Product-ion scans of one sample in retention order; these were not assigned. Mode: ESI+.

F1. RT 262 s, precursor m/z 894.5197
1. 894.524 100

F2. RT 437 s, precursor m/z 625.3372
1. 622.029 100
2. 623.031 26
3. 540.007 13
4. 477.989 5
5. 558.016 5
6. 393.970 3
7. 475.993 3
8. 541.007 3
9. 455.986 3
10. 413.979 2

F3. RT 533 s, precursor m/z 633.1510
1. 633.149 100
2. 357.068 10
3. 356.069 7
4. 355.073 6
5. 225.064 4
6. 361.024 4
7. 287.005 3
8. 224.065 3
9. 226.041 3
10. 285.006 3
11. 301.062 3
12. 299.055 3
13. 225.042 3
14. 223.051 3

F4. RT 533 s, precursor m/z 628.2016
1. 355.070 100
2. 299.062 56
3. 223.063 50
4. 356.071 31
5. 285.007 29
6. 359.028 28
7. 225.042 21
8. 371.096 21
9. 357.068 21
10. 300.065 17
11. 286.007 16
12. 360.030 13
13. 373.080 13
14. 224.066 12
15. 281.053 11
16. 167.058 10
17. 301.060 9
18. 625.031 8

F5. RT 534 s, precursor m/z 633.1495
1. 633.154 100
2. 357.067 14
3. 223.065 7
4. 299.066 6
5. 301.059 6
6. 287.006 5
7. 225.057 5
8. 285.004 5
9. 300.066 4
10. 355.080 4

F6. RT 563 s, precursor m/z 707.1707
1. 707.170 100
2. 355.066 6
3. 357.067 6
4. 356.077 6
5. 373.095 5
6. 299.063 5
7. 223.064 4
8. 705.500 4
9. 371.103 4

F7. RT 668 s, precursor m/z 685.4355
1. 685.437 100

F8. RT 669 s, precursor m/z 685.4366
1. 685.436 100
2. 685.306 1

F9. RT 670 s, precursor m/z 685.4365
1. 685.437 100

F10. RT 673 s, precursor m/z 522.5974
1. 522.597 100
2. 158.963 5

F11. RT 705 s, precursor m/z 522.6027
1. 522.597 100
2. 90.978 5
3. 381.337 4

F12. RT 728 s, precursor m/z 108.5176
1. 99.948 100
2. 97.009 69
3. 106.013 65
4. 90.948 62
5. 57.938 59
6. 72.939 40
7. 101.946 25
8. 55.936 25

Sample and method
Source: Solanum tuberosum
Mass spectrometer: maXis
Preparation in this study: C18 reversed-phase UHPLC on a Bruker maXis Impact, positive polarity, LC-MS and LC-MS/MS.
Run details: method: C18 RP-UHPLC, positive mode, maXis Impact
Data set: Food potato 2018
Repository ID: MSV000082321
